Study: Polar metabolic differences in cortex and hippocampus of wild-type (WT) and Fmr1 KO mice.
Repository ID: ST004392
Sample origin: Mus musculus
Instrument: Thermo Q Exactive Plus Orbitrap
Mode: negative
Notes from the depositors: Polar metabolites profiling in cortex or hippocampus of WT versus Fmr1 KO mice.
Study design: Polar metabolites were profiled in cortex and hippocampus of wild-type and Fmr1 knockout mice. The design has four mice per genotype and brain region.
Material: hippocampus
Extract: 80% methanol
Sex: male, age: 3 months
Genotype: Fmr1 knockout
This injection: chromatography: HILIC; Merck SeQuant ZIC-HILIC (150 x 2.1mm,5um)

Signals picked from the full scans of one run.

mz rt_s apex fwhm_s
146.071 823 3.5e4 15
214.072 823 3.1e4 9
74.992 824 1.5e5 13
233.924 826 4.4e4 68
107.035 827 3.1e5 6
109.039 827 2.5e5 12
145.051 827 1.6e5 6
83.024 827 1.5e5 13
91.029 827 1.1e5 23
131.035 827 1.0e5 13
136.051 827 9.8e4 13
130.040 827 9.4e4 15
163.061 827 9.4e4 18
92.024 827 9.3e4 15
133.051 827 7.2e4 15
107.043 827 5.2e4 12
110.035 827 5.0e4 12
149.046 827 3.9e4 4
97.039 827 3.2e4 39
235.953 829 4.6e4 127
286.912 829 3.6e4 99
131.035 836 9.3e4 6
78.958 841 2.5e5 6
148.051 842 1.2e5 19
134.035 842 8.6e4 16
131.035 842 8.0e4 7
105.045 842 7.4e4 19
175.062 842 5.9e4 7
124.050 842 5.3e4 9
149.046 842 4.9e4 6
162.066 842 4.9e4 10
160.051 842 4.8e4 7
189.077 842 4.6e4 7
224.915 842 4.5e4 44
186.078 842 4.1e4 7
93.008 842 4.1e4 9
639.312 842 3.9e4 4
177.077 842 3.3e4 6
202.073 842 3.1e4 7
173.046 842 3.0e4 6
112.936 843 3.0e5 20
109.039 843 2.0e5 18
145.051 843 1.3e5 13
163.062 843 8.5e4 20
121.051 843 8.1e4 7
130.040 843 7.3e4 7
157.051 843 6.9e4 7
133.051 843 6.8e4 7
150.066 843 5.5e4 13
147.067 843 4.5e4 7
674.885 843 4.0e4 6
549.105 843 3.9e4 7
144.056 843 3.7e4 10
114.932 843 3.6e4 19
198.078 843 3.4e4 7
674.773 845 3.8e4 6
110.999 845 3.6e4 105
78.958 848 2.6e5 7
607.145 848 4.9e4 4
674.719 848 3.9e4 3
639.152 849 4.1e4 4
639.259 849 3.9e4 12
166.053 851 3.1e5 10
143.107 852 2.7e5 32
78.958 852 2.4e5 4
129.091 852 2.3e5 18
208.934 852 7.7e4 124
607.095 854 4.1e4 3
86.023 854 3.1e4 54
144.056 857 3.3e4 6
148.952 860 3.7e4 6
123.044 861 1.4e5 26
96.968 862 2.5e5 9
74.992 862 1.6e5 39
310.902 862 3.4e4 51
192.919 862 3.2e4 165
78.958 864 2.3e5 4
148.051 865 1.1e5 12
118.040 865 1.0e5 6
122.035 865 9.8e4 12
91.029 865 9.6e4 12
120.056 865 8.5e4 12
134.035 865 8.5e4 10
131.035 865 8.0e4 7
105.045 865 7.7e4 6
133.051 865 5.9e4 13
175.062 865 5.2e4 10
162.066 865 4.6e4 12
186.078 865 4.5e4 10
93.008 865 4.2e4 9
137.035 865 4.0e4 34
189.077 865 3.8e4 10
88.039 867 3.2e5 10
128.034 867 1.7e5 29
139.006 867 3.2e4 89
143.107 870 2.9e5 20
83.024 870 1.7e5 9
124.050 870 5.4e4 10
110.035 870 5.0e4 9
125.034 870 3.2e4 7
101.023 873 1.0e5 29
146.081 873 3.1e4 16
313.931 874 4.8e4 121
96.968 877 2.4e5 10
107.024 879 3.8e4 6
123.044 880 1.6e5 41
92.024 880 5.2e4 6
78.958 881 2.4e5 6
152.926 881 3.6e4 99
129.091 886 2.5e5 47
133.991 886 3.1e4 48
122.024 886 3.0e4 16
128.034 887 1.6e5 41
131.034 889 7.2e4 7
162.957 890 4.4e4 15
109.039 893 1.8e5 13
131.035 893 6.4e4 4
213.143 896 2.9e4 28
94.992 898 1.9e5 118
74.992 899 1.5e5 26
172.062 899 4.2e4 15
173.046 899 3.8e4 13
121.040 900 2.1e5 123
131.035 900 9.0e4 7
107.035 903 3.0e5 10
129.091 903 2.6e5 6
122.035 903 1.3e5 18
117.927 903 8.8e4 18
150.066 903 5.6e4 15
189.077 903 5.0e4 13
146.071 903 3.7e4 16
93.008 903 3.5e4 13
198.078 903 3.4e4 18
202.073 903 3.2e4 12
107.035 908 3.0e5 4
88.039 908 2.6e5 7
131.035 908 1.1e5 12
160.051 908 4.2e4 18
119.024 908 4.1e4 13
216.089 908 3.6e4 12
178.933 909 3.0e4 85
143.107 912 2.9e5 50
127.050 912 3.2e4 19
83.024 914 2.5e5 7
110.035 914 6.2e4 7
125.034 914 6.0e4 4
138.066 914 4.3e4 4
166.061 914 3.9e4 23
113.034 914 3.4e4 35
88.039 915 2.3e5 6
76.990 915 3.3e4 160
117.927 918 1.4e5 16
96.968 921 2.2e5 13
94.992 921 2.1e5 15
128.034 921 1.6e5 42
122.035 921 1.5e5 13
119.024 921 4.6e4 13
187.062 921 4.5e4 16
201.077 921 4.1e4 12
216.089 921 3.9e4 13
190.073 921 3.8e4 7
116.024 921 3.4e4 13
214.073 921 3.1e4 6
129.091 922 2.5e5 12
136.050 922 9.6e4 9
177.077 922 3.8e4 15
139.050 922 3.1e4 12
90.970 924 2.0e5 142
131.035 924 1.1e5 12
93.008 924 5.1e4 9
172.062 924 3.6e4 13
167.057 924 3.2e4 126
74.992 925 1.6e5 20
166.065 925 3.2e4 35
117.927 930 1.9e5 10
162.956 934 3.1e4 25
131.035 936 1.1e5 6
138.066 936 3.8e4 15
164.046 936 3.4e4 7
113.034 937 3.2e4 12
96.968 938 2.4e5 13
107.933 938 4.1e4 76
74.992 940 1.5e5 18
131.035 943 8.9e4 4
151.050 943 3.9e4 10
135.055 943 3.3e4 18
139.050 943 3.1e4 12
199.097 943 3.0e4 19
138.030 943 2.9e4 9
143.107 944 3.2e5 22
130.086 944 2.0e5 66
123.044 944 1.7e5 53
96.976 947 8.0e4 105
143.107 949 3.1e5 26
117.927 949 2.0e5 9
186.114 949 3.4e4 51
132.056 950 2.7e5 22
83.024 950 2.1e5 7
121.040 950 2.1e5 18
145.051 950 2.0e5 9
136.051 950 1.5e5 9
92.024 950 1.2e5 7
124.050 950 6.9e4 9
160.051 950 6.4e4 15
93.008 950 6.4e4 9
125.034 950 6.0e4 9
173.046 950 5.6e4 9
99.019 950 5.1e4 7
146.035 950 4.9e4 9
172.062 950 4.8e4 15
116.024 950 4.3e4 15
114.018 950 4.1e4 7
166.061 950 4.0e4 7
190.073 950 3.9e4 15
201.077 950 3.9e4 13
123.019 950 3.8e4 9
150.030 950 3.7e4 7
112.039 950 3.6e4 76
191.057 950 3.5e4 9
100.039 950 3.3e4 60
214.073 950 3.3e4 10
139.050 950 3.2e4 6
178.061 950 3.0e4 7
94.992 952 2.6e5 35
131.035 952 1.8e5 6
117.927 955 2.1e5 6
131.035 957 1.1e5 9
111.008 960 2.9e4 29
74.992 963 1.4e5 10
138.030 963 3.3e4 12
94.992 965 2.6e5 10
117.927 965 2.2e5 19
166.053 968 3.2e5 6
132.056 968 3.1e5 4
88.039 968 2.9e5 6
91.029 968 1.9e5 18
214.073 968 5.2e4 4
120.019 968 4.7e4 6
228.089 968 4.1e4 6
184.062 968 3.1e4 12
134.071 968 3.1e4 7
125.899 969 3.0e4 10
129.091 972 2.6e5 15
150.066 974 9.5e4 22
88.039 976 2.5e5 9
129.091 978 2.7e5 7
131.035 981 2.9e5 6
94.992 981 2.6e5 4
93.008 981 1.3e5 6
172.062 981 1.2e5 6
177.077 981 9.6e4 19
214.073 981 7.2e4 4
190.073 981 6.9e4 13
158.046 981 5.7e4 6
184.062 981 5.6e4 12
178.061 981 5.4e4 6
228.089 981 5.3e4 5
89.013 981 5.1e4 4
119.060 981 5.0e4 6
156.056 981 4.9e4 6
213.089 981 4.5e4 16
158.035 981 4.2e4 12
159.030 981 4.2e4 7
210.078 981 4.2e4 4
108.055 981 4.1e4 25
183.067 981 4.0e4 6
135.019 981 3.9e4 4
243.100 981 3.8e4 3
203.093 981 3.7e4 4
172.051 981 3.6e4 13
161.082 981 3.5e4 12
226.073 981 3.5e4 3
232.084 981 3.4e4 4
133.059 981 3.2e4 6
203.057 981 3.1e4 18
146.045 981 3.0e4 9
158.071 981 3.0e4 10
230.104 981 3.0e4 4
114.018 982 3.0e4 31
